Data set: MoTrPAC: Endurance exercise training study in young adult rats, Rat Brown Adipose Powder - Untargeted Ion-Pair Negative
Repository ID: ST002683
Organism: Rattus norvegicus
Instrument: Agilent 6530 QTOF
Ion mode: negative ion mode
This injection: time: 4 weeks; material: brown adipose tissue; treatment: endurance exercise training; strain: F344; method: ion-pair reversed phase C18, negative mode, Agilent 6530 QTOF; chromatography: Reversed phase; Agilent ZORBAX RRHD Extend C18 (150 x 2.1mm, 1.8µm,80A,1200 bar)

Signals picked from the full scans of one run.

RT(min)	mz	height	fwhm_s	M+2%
0.23	614.918	2.3e3	11	-
0.25	616.934	2.8e3	11	-
0.25	362.292	2.5e3	7	-
0.31	155.073	2.5e3	10	-
0.31	438.969	2.4e3	25	-
0.31	494.936	2.4e3	44	-
0.33	119.036	3.6e3	7	-
0.33	103.042	2.3e3	12	-
0.45	552.886	3.1e3	40	-
0.50	656.960	2.7e3	11	-
0.55	562.986	2.5e3	24	-
0.61	482.983	3.6e3	43	-
0.66	370.917	2.6e3	45	-
0.66	450.920	2.6e3	33	-
0.75	638.961	2.3e3	10	-
0.81	558.953	2.7e3	9	-
0.81	638.972	2.6e3	10	-
0.90	540.964	2.6e3	7	-
0.90	600.948	2.5e3	9	-
0.91	558.960	3.3e3	32	-
0.93	640.955	2.3e3	19	-
0.96	216.854	2.5e3	10	-
0.98	116.929	1.0e4	24	-
1.00	143.990	8.7e3	3	-
1.00	656.948	2.9e3	11	-
1.01	950.977	4.5e3	8	-
1.03	709.048	1.2e4	6	-
1.03	738.950	3.2e3	6	-
1.05	674.969	1.2e4	8	-
1.05	1018.969	1.1e4	6	-
1.05	650.042	1.0e4	8	-
1.05	1100.976	9.7e3	6	-
1.05	825.006	9.2e3	7	-
1.05	824.010	8.9e3	6	-
1.05	644.022	8.2e3	7	-
1.05	809.029	6.3e3	6	-
1.05	496.980	5.9e3	6	-
1.05	578.986	5.5e3	4	-
1.05	1118.952	5.4e3	6	-
1.05	668.015	4.0e3	8	-
1.05	158.002	3.8e3	6	-
1.05	1115.978	3.5e3	6	-
1.05	398.998	3.1e3	4	-
1.06	480.008	1.2e4	6	-
1.06	854.957	1.1e4	6	65
1.06	1034.950	9.0e3	4	62
1.06	772.951	8.3e3	6	-
1.06	1116.954	6.6e3	6	-
1.06	952.944	6.4e3	6	-
1.06	203.034	5.3e3	4	-
1.06	954.938	5.0e3	4	-
1.06	774.951	4.7e3	4	-
1.06	870.935	4.3e3	4	-
1.06	1180.462	2.9e3	5	-
1.08	1089.957	5.6e3	6	-
1.08	1132.947	5.5e3	6	-
1.08	592.963	4.2e3	4	-
1.08	1032.974	3.3e3	10	-
1.08	934.927	3.2e3	5	-
1.08	872.934	3.2e3	4	-
1.10	1008.884	1.2e4	5	-
1.10	798.947	1.0e4	6	-
1.10	646.907	1.0e4	6	-
1.10	1186.876	9.5e3	5	-
1.10	254.981	9.5e3	6	-
1.10	716.940	9.4e3	8	-
1.10	978.938	9.2e3	8	-
1.10	1057.048	8.9e3	6	-
1.10	924.879	8.5e3	5	-
1.10	1104.868	8.2e3	5	-
1.10	994.912	8.0e3	5	-
1.10	618.959	7.2e3	10	-
1.10	1196.933	6.8e3	8	-
1.10	1008.943	6.7e3	5	-
1.10	602.985	6.3e3	10	-
1.10	1049.954	6.0e3	6	-
1.10	1146.940	5.8e3	4	-
1.10	648.907	5.6e3	5	-
1.10	1048.963	5.5e3	8	-
1.10	1097.951	5.5e3	6	-
1.10	1187.943	5.3e3	7	-
1.10	227.112	5.2e3	5	-
1.10	1000.966	5.2e3	6	-
1.10	999.967	5.1e3	6	-
1.10	1092.888	5.1e3	4	-
1.10	912.907	4.9e3	6	-
1.10	550.925	4.9e3	5	-
1.10	685.071	4.7e3	5	-
1.10	634.932	4.5e3	9	-
1.10	1179.959	4.4e3	6	-
1.10	1027.993	4.2e3	6	-
1.10	966.948	4.2e3	5	-
1.10	1189.449	3.6e3	5	-
1.10	1099.949	3.5e3	6	-
1.10	520.981	3.4e3	6	-
1.10	536.952	3.3e3	9	-
1.10	1132.461	3.2e3	6	-
1.11	893.033	1.0e4	8	-
1.11	1114.916	7.0e3	5	-
1.11	1171.946	6.3e3	7	-
1.11	1089.004	4.5e3	6	-
1.11	1172.459	3.1e3	6	-
1.13	1059.058	5.8e3	6	-
1.13	787.057	4.4e3	7	-
1.15	600.098	3.6e3	6	-
1.21	268.104	4.4e3	4	-
1.23	131.046	1.1e4	4	-
1.23	402.164	1.1e4	4	-
1.23	325.126	1.0e4	3	-
1.23	127.051	5.0e3	3	-
1.23	345.144	3.3e3	4	-
1.25	750.197	6.0e3	3	-
1.25	1000.229	5.6e3	4	-
1.25	875.214	4.7e3	4	-
1.25	537.005	3.3e3	5	-
1.25	721.178	2.4e3	4	-
1.26	589.093	1.0e4	5	-
1.26	1187.636	9.2e3	3	-
1.26	1124.629	6.6e3	4	-
1.26	503.046	4.2e3	4	-
1.26	521.032	3.3e3	6	-
1.26	591.089	2.4e3	4	-
1.28	1190.662	7.5e3	5	-
1.28	299.103	6.1e3	4	-
1.28	1189.656	5.4e3	5	-
1.28	1123.256	4.4e3	4	-
1.28	628.061	4.4e3	4	-
1.28	743.143	4.3e3	4	-
1.28	81.955	2.8e3	7	-
1.28	432.129	2.3e3	5	-
1.30	997.227	7.4e3	4	-
1.30	304.071	5.0e3	8	-
1.30	1140.260	4.4e3	4	-
1.30	491.116	3.8e3	5	-
1.30	111.948	3.7e3	8	-
1.30	394.103	3.6e3	6	-
1.31	1018.285	8.8e3	4	-
1.31	768.259	7.3e3	4	-
1.31	622.185	5.9e3	4	-
1.31	339.063	4.1e3	6	-
1.31	286.062	3.1e3	11	-
1.31	666.212	2.2e3	5	-
1.33	773.300	1.2e4	4	-
1.33	517.217	1.1e4	4	-
1.33	310.126	1.1e4	5	-
1.33	387.165	9.4e3	5	-
1.33	118.052	7.5e3	6	-
1.33	255.078	5.6e3	4	-
1.33	174.090	5.3e3	5	-
1.33	905.384	5.3e3	4	-
1.33	628.179	3.8e3	5	-
1.33	89.026	2.9e3	7	-
1.33	298.115	2.6e3	8	-
1.35	327.125	9.6e3	4	-
1.35	396.121	9.5e3	4	-
1.35	464.250	8.6e3	4	-
1.35	334.082	6.6e3	5	-
1.35	714.277	6.5e3	4	-
1.35	1045.011	5.7e3	4	-
1.35	261.133	4.3e3	4	-
1.35	337.098	4.3e3	3	-
1.35	277.060	4.2e3	5	-
1.35	131.083	4.1e3	5	-
1.35	345.100	4.1e3	6	-
1.35	283.115	4.0e3	5	-
1.35	472.179	3.8e3	4	-
1.35	634.233	3.4e3	4	-
1.35	166.031	3.0e3	4	-
1.35	480.177	2.8e3	4	-
1.35	370.148	2.3e3	4	-
1.36	359.153	1.2e4	4	-
1.36	189.090	4.1e3	4	-
1.36	119.036	2.3e3	8	-
1.38	582.184	9.9e3	4	-
1.38	542.217	9.0e3	3	-
1.38	98.008	8.2e3	5	-
1.38	114.057	5.9e3	5	-
1.38	169.009	5.7e3	4	-
1.38	665.216	2.3e3	4	-
1.40	173.093	1.3e4	4	-
1.40	59.015	1.1e4	10	-
1.40	313.129	7.8e3	4	-
1.40	598.188	4.8e3	3	-
1.40	536.163	3.8e3	5	-
1.40	139.985	2.5e3	5	-
1.40	271.106	2.5e3	8	-
1.41	255.110	1.0e4	5	-
1.41	552.167	8.5e3	4	-
1.41	735.231	5.0e3	4	-
1.41	425.146	4.8e3	5	-
1.41	689.210	3.5e3	13	-
1.41	280.140	3.4e3	4	-
1.41	781.255	3.2e3	3	-
1.41	416.144	2.7e3	4	-
1.41	637.216	2.5e3	7	-
1.41	304.078	2.4e3	6	-
1.41	320.074	2.3e3	17	-
1.43	121.089	9.0e3	5	-
1.43	464.098	7.3e3	5	-
1.43	281.031	5.8e3	5	-
1.43	99.009	5.8e3	11	-
1.43	314.028	5.5e3	14	-
1.43	506.144	5.4e3	15	-
1.43	296.135	5.2e3	9	-
1.43	211.002	4.4e3	5	-
1.43	214.182	4.2e3	8	-
1.43	349.092	4.2e3	8	-
1.43	111.010	4.1e3	8	-
1.43	406.149	4.1e3	5	-
1.43	647.162	3.9e3	5	-
1.43	383.098	3.9e3	5	-
1.43	333.121	3.0e3	5	-
1.43	608.213	2.9e3	4	-
1.43	448.092	2.8e3	6	-
1.43	304.154	2.7e3	8	-
1.45	173.010	1.1e4	11	-
1.45	255.132	9.0e3	5	-
1.45	279.074	8.4e3	9	-
1.45	129.020	4.5e3	10	-
1.45	112.988	4.4e3	9	-
1.45	418.137	3.5e3	7	-
1.45	611.142	3.3e3	10	-
1.45	412.118	2.9e3	5	-
1.45	388.176	2.3e3	7	-
1.45	488.152	2.3e3	7	-
1.45	346.056	2.3e3	20	-
1.46	274.061	8.2e3	10	-
1.46	198.075	7.2e3	11	-
1.46	331.119	4.4e3	8	-
1.46	226.084	4.0e3	5	-
1.46	232.013	3.1e3	9	-
1.46	260.149	3.1e3	6	-
1.46	355.061	2.9e3	10	-
1.46	343.162	2.5e3	5	-
1.46	431.094	2.3e3	8	-
1.48	142.999	4.4e3	11	-
1.48	356.065	3.7e3	10	-
1.48	413.124	3.1e3	8	-
1.50	377.042	2.7e3	7	-
1.50	456.041	2.6e3	9	-
1.51	438.069	2.5e3	9	-
1.56	222.015	4.8e3	19	-
1.56	486.081	3.1e3	16	-
1.60	669.145	3.2e3	14	-
1.60	810.163	2.3e3	12	-
1.61	444.033	3.7e3	8	-
1.61	605.116	3.5e3	8	-
1.61	486.077	2.8e3	11	-
1.63	303.013	9.3e3	8	-
1.63	627.099	3.0e3	9	-
1.65	383.098	4.7e3	6	-
1.65	460.003	2.8e3	9	-
1.65	395.970	2.6e3	13	-
1.65	337.956	2.5e3	12	-
1.65	466.013	2.5e3	10	-
1.66	401.986	3.7e3	10	-
1.66	378.999	2.8e3	10	-
1.66	474.139	2.8e3	5	-
1.68	319.983	6.8e3	10	-
1.68	333.121	2.6e3	9	-
1.68	352.020	2.3e3	11	-
1.70	286.982	2.6e3	12	-
1.71	243.062	4.5e3	8	-
1.71	245.031	4.4e3	7	-
1.73	193.023	4.2e3	6	-
1.73	269.009	3.7e3	11	-
1.73	308.966	2.7e3	12	-
1.73	195.998	2.5e3	8	-
1.75	282.053	5.4e3	5	-
1.75	358.037	2.3e3	5	-
1.76	311.046	3.3e3	9	-
1.78	211.002	6.0e3	12	-
1.79	233.022	4.4e3	7	-
1.81	375.135	1.1e4	7	-
1.81	470.039	7.5e3	10	-
1.81	395.062	7.0e3	7	-
1.81	477.066	6.9e3	7	-
1.81	328.107	5.2e3	8	-
1.81	312.050	4.9e3	9	-
1.81	394.053	4.7e3	9	-
1.81	559.069	3.9e3	9	-
1.81	570.015	3.6e3	10	-
1.81	326.002	3.5e3	15	-
1.81	577.041	3.1e3	7	-
1.81	408.006	3.0e3	11	-
1.81	393.048	2.9e3	10	-
1.81	653.027	2.9e3	7	-
1.81	483.988	2.8e3	28	-
1.81	483.083	2.7e3	7	-
1.81	484.091	2.4e3	5	-
1.81	476.058	2.3e3	9	-
1.83	388.036	1.2e4	10	-
1.83	406.009	5.9e3	9	-
1.83	488.012	5.7e3	9	47
1.83	324.006	5.4e3	10	-
1.83	495.037	4.2e3	7	80
1.83	413.035	4.1e3	7	-
1.83	563.998	3.8e3	11	-
1.83	481.993	3.7e3	13	-
1.83	646.002	3.6e3	11	-
1.83	295.040	3.3e3	9	-
1.83	401.080	3.1e3	8	-
1.83	206.010	3.0e3	13	-
1.83	263.985	3.0e3	11	-
1.83	286.105	2.9e3	9	-
1.83	565.993	2.7e3	12	-
1.83	628.028	2.5e3	10	-
1.83	523.978	2.4e3	12	-
1.84	552.042	5.0e3	9	-
1.84	464.021	4.1e3	11	-
1.84	546.022	3.5e3	11	-
1.84	512.025	2.5e3	10	-
1.84	486.013	2.5e3	10	-
1.84	287.962	2.5e3	7	-
1.84	588.011	2.3e3	11	-
1.86	574.948	3.1e3	6	-
1.86	506.006	2.6e3	13	-
1.86	505.002	2.3e3	18	-
1.88	61.989	3.5e3	10	-
1.88	562.988	3.5e3	21	-
1.88	318.976	2.8e3	19	-
1.89	316.980	6.5e3	32	-
1.89	556.972	6.3e3	23	-
1.89	638.975	4.6e3	19	-
1.89	143.992	4.3e3	12	-
1.89	387.027	4.0e3	25	-
1.89	516.956	3.2e3	19	-
1.89	434.952	3.0e3	16	-
1.89	632.951	2.7e3	16	-
1.89	656.951	2.6e3	13	-
1.89	504.998	2.5e3	20	-
1.89	576.945	2.5e3	13	-
1.89	340.995	2.5e3	28	-
1.91	398.983	8.0e3	28	48
1.91	480.985	7.5e3	20	-
1.91	456.997	6.4e3	20	-
1.91	423.000	4.3e3	13	-
1.91	305.023	4.1e3	18	-
1.91	545.016	3.9e3	19	-
1.91	476.967	3.2e3	29	-
1.91	598.960	3.2e3	17	-
1.91	482.982	3.2e3	9	-
1.91	532.931	3.0e3	10	-
1.91	514.956	2.3e3	11	-
1.91	640.972	2.2e3	15	-
1.93	381.010	1.2e4	21	-
1.93	463.013	9.9e3	20	-
1.93	374.993	8.6e3	20	-
1.93	482.986	3.6e3	28	-
1.93	394.962	2.8e3	23	-
1.94	539.003	5.6e3	20	-
1.94	574.960	3.8e3	13	-
1.96	955.972	8.1e3	3	-
1.96	474.969	7.2e3	25	-
1.96	282.028	3.2e3	11	-
1.96	450.920	2.4e3	13	-
1.98	479.009	6.6e3	10	-
1.98	392.967	6.4e3	31	-
1.98	223.020	2.5e3	19	-
1.99	217.033	8.6e3	9	-
1.99	490.966	7.4e3	11	59
1.99	416.977	6.6e3	17	-
1.99	233.000	6.1e3	12	-
1.99	274.950	4.5e3	12	-
1.99	621.003	3.6e3	19	-
1.99	398.007	3.4e3	11	-
1.99	412.994	3.1e3	7	-
1.99	92.026	2.6e3	13	-
1.99	514.966	2.4e3	11	-
1.99	596.971	2.2e3	6	-
2.01	293.021	1.0e4	11	-
2.01	496.980	6.1e3	11	-
2.01	572.972	5.3e3	13	-
2.01	403.022	3.6e3	12	-
2.01	558.969	3.6e3	22	-
2.01	561.008	3.4e3	14	-
2.01	376.027	3.2e3	6	-
2.01	434.955	2.9e3	10	-
2.01	494.997	2.9e3	13	-
2.01	232.870	2.6e3	17	-
2.01	580.983	2.3e3	15	-
2.03	220.009	6.5e3	11	-
2.03	498.983	4.4e3	19	-
2.03	555.002	3.7e3	9	-
2.03	432.968	3.6e3	7	-
2.03	508.943	3.6e3	10	-
2.03	580.991	2.9e3	12	-
2.03	318.977	2.4e3	19	-
2.03	484.985	2.3e3	11	-
2.04	451.041	1.1e4	9	-
2.04	332.976	1.1e4	11	-
2.04	375.052	1.1e4	10	-
2.04	414.978	1.0e4	12	-
2.04	315.003	9.3e3	12	-
2.04	321.020	8.3e3	12	-
2.04	299.035	6.9e3	7	-
2.04	369.039	6.2e3	8	-
2.04	334.972	6.2e3	12	-
2.04	490.991	5.6e3	8	-
2.04	408.961	5.3e3	12	-
